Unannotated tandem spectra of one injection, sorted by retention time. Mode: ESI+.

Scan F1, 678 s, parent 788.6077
#             mz            norm. int.
-----------------------------------------
1             80.943        86
2             110.093       86
3             124.086       100
4             158.962       76
5             171.137       111
6             181.049       80
7             184.072       999
8             185.100       98
9             195.094       83
10            231.093       77
11            249.188       82
12            271.110       100
13            323.124       96
14            357.984       96
15            509.822       98
16            515.525       90
17            602.525       87
18            755.457       79

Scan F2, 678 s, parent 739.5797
#             mz            norm. int.
-----------------------------------------
1             101.068       183
2             135.000       180
3             223.099       246
4             233.030       215
5             248.122       180
6             251.091       490
7             263.140       207
8             269.099       612
9             290.137       215
10            306.136       252
11            308.148       999
12            309.150       302
13            311.115       297
14            326.155       257
15            381.229       246
16            459.436       196
17            576.421       196
18            630.398       183

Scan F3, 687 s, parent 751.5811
#             mz            norm. int.
-----------------------------------------
1             184.069       116
2             241.201       98
3             269.102       97
4             274.143       179
5             292.159       98
6             302.139       119
7             320.150       999
8             321.152       420
9             338.165       101
10            339.152       101
11            424.261       97
12            447.264       129
13            626.174       99
14            688.517       95
15            746.768       94
16            747.506       140
17            748.505       118
18            749.517       175

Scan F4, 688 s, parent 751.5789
#             mz            norm. int.
-----------------------------------------
1             87.042        101
2             143.081       99
3             200.124       101
4             228.137       111
5             251.089       175
6             256.132       107
7             274.144       123
8             292.155       137
9             302.136       151
10            320.149       999
11            320.211       111
12            321.150       269
13            338.157       272
14            451.279       125
15            709.527       107
16            748.527       127
17            748.592       100
18            749.500       165

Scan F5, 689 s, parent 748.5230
#             mz            norm. int.
-----------------------------------------
1             101.055       161
2             143.084       121
3             144.070       117
4             173.061       146
5             184.074       269
6             242.276       132
7             251.088       276
8             256.132       166
9             261.171       117
10            274.140       166
11            302.137       340
12            320.150       999
13            321.155       132
14            338.162       144
15            363.174       121
16            385.326       129
17            442.271       125
18            557.475       129

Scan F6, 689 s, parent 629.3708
#             mz            norm. int.
-----------------------------------------
1             97.100        65
2             117.095       76
3             200.991       76
4             216.920       66
5             242.282       55
6             248.184       91
7             282.279       63
8             308.067       61
9             366.374       61
10            438.046       99
11            440.216       59
12            496.275       70
13            497.276       88
14            553.342       61
15            554.326       64
16            591.146       58
17            627.472       64
18            629.370       999

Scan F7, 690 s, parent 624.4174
#             mz            norm. int.
-----------------------------------------
1             325.311       165
2             339.316       87
3             354.996       91
4             384.146       87
5             411.695       96
6             439.201       455
7             440.203       95
8             495.267       999
9             496.016       87
10            496.268       363
11            497.268       112
12            497.305       129
13            550.966       92
14            551.331       557
15            552.331       539
16            554.344       88
17            607.388       507
18            608.391       98

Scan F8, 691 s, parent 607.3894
#             mz            norm. int.
-----------------------------------------
1             133.086       97
2             142.113       90
3             175.134       104
4             190.022       103
5             207.093       87
6             225.012       96
7             229.136       96
8             251.752       87
9             255.157       110
10            292.085       97
11            364.885       88
12            383.138       97
13            439.204       295
14            495.261       999
15            496.271       271
16            520.588       111
17            551.327       201
18            553.330       88

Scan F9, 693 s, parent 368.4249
#             mz            norm. int.
-----------------------------------------
1             80.943        34
2             84.082        70
3             112.012       40
4             120.041       55
5             140.907       34
6             143.999       36
7             174.067       43
8             187.141       40
9             208.761       33
10            218.126       40
11            255.011       36
12            297.141       36
13            324.326       42
14            325.240       55
15            327.175       45
16            366.223       39
17            366.866       46
18            368.425       999

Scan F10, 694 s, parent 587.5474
#             mz            norm. int.
-----------------------------------------
1             90.977        108
2             149.132       118
3             167.143       112
4             170.908       102
5             216.918       134
6             219.176       126
7             221.022       112
8             226.949       126
9             245.156       106
10            249.992       114
11            265.215       173
12            287.247       128
13            295.034       106
14            301.188       108
15            349.219       118
16            463.433       104
17            585.035       106
18            587.545       999

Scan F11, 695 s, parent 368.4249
#             mz            norm. int.
-----------------------------------------
1             90.975        57
2             121.100       46
3             147.080       50
4             172.082       35
5             173.017       37
6             175.065       36
7             176.063       82
8             185.078       39
9             187.142       50
10            195.923       38
11            211.753       51
12            244.065       36
13            309.284       35
14            324.325       140
15            324.370       35
16            352.395       38
17            366.395       41
18            368.426       999

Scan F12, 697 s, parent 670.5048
#             mz            norm. int.
-----------------------------------------
1             87.976        138
2             144.075       106
3             147.008       87
4             162.050       101
5             162.998       89
6             164.101       114
7             204.137       86
8             205.141       98
9             205.882       96
10            206.889       84
11            235.240       119
12            244.087       84
13            434.891       91
14            484.735       111
15            558.384       225
16            629.377       108
17            635.030       116
18            670.503       999

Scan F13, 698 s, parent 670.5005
#             mz            norm. int.
-----------------------------------------
1             135.114       116
2             157.098       134
3             163.071       126
4             190.968       107
5             203.119       116
6             230.991       130
7             244.174       138
8             277.141       168
9             297.275       138
10            427.075       120
11            446.250       116
12            447.251       134
13            558.380       249
14            559.377       304
15            569.316       130
16            628.215       122
17            629.378       115
18            670.503       999

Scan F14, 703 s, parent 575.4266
#             mz            norm. int.
-----------------------------------------
1             81.068        23
2             107.081       22
3             109.067       25
4             131.068       25
5             148.005       30
6             151.150       24
7             181.044       47
8             181.854       24
9             182.053       43
10            270.190       25
11            333.156       32
12            351.176       98
13            363.212       22
14            463.302       289
15            464.306       131
16            465.310       37
17            573.356       38
18            575.427       999

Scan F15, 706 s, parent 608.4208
#             mz            norm. int.
-----------------------------------------
1             87.976        85
2             119.085       82
3             127.112       98
4             137.071       106
5             177.038       91
6             190.916       83
7             205.007       85
8             243.947       77
9             282.314       186
10            310.302       74
11            311.879       80
12            315.343       73
13            348.937       89
14            402.069       88
15            405.836       82
16            414.868       79
17            565.437       77
18            608.419       999

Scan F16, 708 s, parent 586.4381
#             mz            norm. int.
-----------------------------------------
1             90.977        107
2             195.970       116
3             233.025       94
4             255.284       99
5             291.219       89
6             296.908       89
7             343.231       91
8             362.193       124
9             418.246       236
10            419.259       177
11            474.312       999
12            475.314       255
13            487.782       97
14            530.371       325
15            531.380       220
16            584.583       91
17            584.732       91
18            586.435       147

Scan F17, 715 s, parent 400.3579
#             mz            norm. int.
-----------------------------------------
1             98.978        127
2             104.006       97
3             215.090       106
4             244.166       127
5             249.088       134
6             258.100       139
7             259.107       104
8             275.132       122
9             282.150       141
10            296.033       132
11            311.161       99
12            311.185       113
13            311.287       101
14            344.286       148
15            384.317       198
16            385.329       134
17            398.256       108
18            400.358       999

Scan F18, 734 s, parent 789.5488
#             mz            norm. int.
-----------------------------------------
1             87.044        192
2             97.100        158
3             124.083       163
4             145.081       203
5             157.086       171
6             165.111       206
7             184.075       507
8             236.101       179
9             247.125       216
10            279.084       158
11            353.163       198
12            379.887       166
13            391.965       184
14            536.069       158
15            574.863       166
16            674.461       222
17            786.587       192
18            789.548       999

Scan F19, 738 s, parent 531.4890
#             mz            norm. int.
-----------------------------------------
1             87.970        92
2             90.976        96
3             137.027       99
4             158.966       99
5             162.996       94
6             173.036       99
7             190.922       92
8             200.870       111
9             213.072       111
10            213.101       104
11            218.080       97
12            221.176       106
13            239.135       92
14            241.220       104
15            269.245       102
16            271.255       99
17            284.257       121
18            531.485       999

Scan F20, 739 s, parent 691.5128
#             mz            norm. int.
-----------------------------------------
1             87.040        96
2             90.973        105
3             150.931       96
4             162.998       120
5             175.039       116
6             189.056       98
7             216.921       116
8             218.923       100
9             226.949       224
10            230.943       100
11            259.133       101
12            284.891       105
13            445.065       108
14            468.274       110
15            689.494       314
16            689.657       98
17            689.751       118
18            691.514       999

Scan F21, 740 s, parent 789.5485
#             mz            norm. int.
-----------------------------------------
1             99.081        62
2             117.091       65
3             124.095       56
4             125.078       74
5             133.088       56
6             184.074       223
7             206.139       66
8             216.931       56
9             238.096       55
10            270.028       62
11            279.090       200
12            297.096       151
13            298.099       75
14            299.108       81
15            353.161       89
16            617.397       114
17            786.585       152
18            789.549       999

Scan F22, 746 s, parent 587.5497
#             mz            norm. int.
-----------------------------------------
1             134.019       93
2             148.950       91
3             158.962       144
4             190.019       108
5             213.214       108
6             226.975       93
7             246.953       129
8             260.953       104
9             265.151       102
10            285.062       104
11            288.948       106
12            310.320       97
13            310.821       138
14            357.857       89
15            374.941       125
16            403.030       104
17            417.160       99
18            587.550       999

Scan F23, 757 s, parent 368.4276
#             mz            norm. int.
-----------------------------------------
1             85.099        56
2             87.972        58
3             121.039       52
4             125.134       71
5             140.072       72
6             162.993       56
7             184.976       52
8             186.892       62
9             189.108       58
10            198.780       59
11            210.123       59
12            212.107       53
13            225.117       53
14            310.195       57
15            310.345       56
16            324.319       56
17            364.287       54
18            368.428       999

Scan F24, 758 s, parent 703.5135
#             mz            norm. int.
-----------------------------------------
1             87.041        164
2             109.097       120
3             136.045       120
4             138.912       144
5             147.038       128
6             169.004       138
7             176.059       118
8             184.079       124
9             218.917       138
10            224.876       132
11            230.983       134
12            242.302       130
13            338.959       130
14            373.239       134
15            380.971       122
16            392.148       120
17            564.995       154
18            703.515       999

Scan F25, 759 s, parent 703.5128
#             mz            norm. int.
-----------------------------------------
1             109.101       159
2             124.064       133
3             184.075       269
4             208.067       147
5             226.947       180
6             254.073       194
7             265.103       138
8             341.915       159
9             351.326       142
10            439.001       201
11            448.385       161
12            479.290       149
13            510.556       191
14            515.085       147
15            560.511       154
16            591.393       341
17            637.569       135
18            703.512       999

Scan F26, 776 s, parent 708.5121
#             mz            norm. int.
-----------------------------------------
1             155.176       72
2             316.018       72
3             439.205       88
4             495.267       393
5             496.272       220
6             497.271       119
7             551.330       999
8             552.329       575
9             607.393       663
10            607.484       79
11            608.391       420
12            609.394       257
13            628.091       70
14            663.457       657
15            664.457       306
16            665.465       105
17            666.467       91
18            706.535       73

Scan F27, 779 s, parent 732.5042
#             mz            norm. int.
-----------------------------------------
1             117.087       107
2             146.021       101
3             158.965       112
4             177.120       80
5             189.072       110
6             215.169       97
7             217.176       84
8             524.851       86
9             551.331       120
10            553.096       80
11            621.587       91
12            663.445       86
13            686.432       153
14            687.439       999
15            688.440       655
16            689.446       180
17            689.603       80
18            727.474       74

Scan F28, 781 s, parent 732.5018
#             mz            norm. int.
-----------------------------------------
1             87.039        124
2             155.966       102
3             175.094       104
4             203.127       104
5             233.025       118
6             259.990       133
7             440.196       113
8             495.262       166
9             551.332       177
10            618.551       106
11            663.445       129
12            686.431       272
13            687.441       999
14            688.446       561
15            689.443       106
16            689.591       135
17            690.453       109
18            728.463       108

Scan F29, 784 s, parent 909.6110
#             mz            norm. int.
-----------------------------------------
1             49.981        87
2             124.087       238
3             140.908       74
4             175.037       74
5             206.139       144
6             206.182       74
7             227.197       100
8             244.146       89
9             247.166       999
10            248.172       144
11            248.198       92
12            250.137       75
13            250.165       82
14            252.153       79
15            305.986       96
16            306.094       88
17            685.438       114
18            686.452       109

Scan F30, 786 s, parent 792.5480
#             mz            norm. int.
-----------------------------------------
1             120.041       233
2             124.087       999
3             125.084       741
4             125.112       236
5             126.087       242
6             127.089       230
7             129.085       254
8             130.096       797
9             130.157       405
10            184.074       696
11            201.144       239
12            216.924       426
13            226.952       316
14            551.333       236
15            607.402       469
16            663.444       260
17            699.691       236
18            725.540       260

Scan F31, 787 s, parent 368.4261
#             mz            norm. int.
-----------------------------------------
1             97.098        88
2             98.923        75
3             135.001       105
4             147.018       60
5             163.110       66
6             185.108       114
7             213.127       84
8             252.740       65
9             258.275       60
10            271.169       84
11            282.279       62
12            286.133       73
13            305.693       97
14            310.137       110
15            316.704       78
16            324.322       260
17            325.323       73
18            368.425       999

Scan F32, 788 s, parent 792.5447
#             mz            norm. int.
-----------------------------------------
1             124.086       514
2             126.087       137
3             127.087       145
4             128.082       114
5             128.124       137
6             129.103       260
7             130.098       507
8             130.157       162
9             133.079       109
10            165.165       112
11            184.072       999
12            265.270       112
13            428.942       111
14            591.781       132
15            605.546       269
16            606.560       123
17            788.617       148
18            790.539       230

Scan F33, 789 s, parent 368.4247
#             mz            norm. int.
-----------------------------------------
1             80.943        110
2             141.167       94
3             175.031       62
4             178.089       65
5             184.981       66
6             210.993       57
7             213.115       63
8             230.136       60
9             255.130       74
10            300.123       79
11            309.147       59
12            311.160       73
13            311.188       76
14            313.144       62
15            324.187       71
16            324.332       148
17            325.325       71
18            368.425       999

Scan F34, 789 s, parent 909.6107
#             mz            norm. int.
-----------------------------------------
1             124.086       546
2             125.088       101
3             149.129       77
4             206.137       123
5             224.898       74
6             229.094       70
7             242.287       103
8             244.174       65
9             245.134       72
10            247.166       999
11            248.168       246
12            249.160       120
13            250.168       92
14            312.930       66
15            402.822       66
16            655.372       65
17            656.910       72
18            787.489       68

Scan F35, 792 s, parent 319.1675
#             mz            norm. int.
-----------------------------------------
1             49.990        98
2             98.980        92
3             99.027        86
4             178.092       93
5             186.091       91
6             212.097       95
7             213.111       239
8             214.088       86
9             214.112       154
10            220.060       86
11            236.103       113
12            237.111       130
13            249.131       108
14            261.111       170
15            262.112       100
16            263.115       129
17            278.136       299
18            319.168       999

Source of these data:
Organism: Homo sapiens
Acquired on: maXis
Study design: Sputum samples were collected from a single non-cystic fibrosis patient at several time points. The design is a longitudinal series with three injections per time point, plus blanks.
Method: maXis
Material: sputum
Clinical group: non-cystic fibrosis
Time: day -230
Dataset: Rapid Response non-CF1
Keywords: sputum
Repository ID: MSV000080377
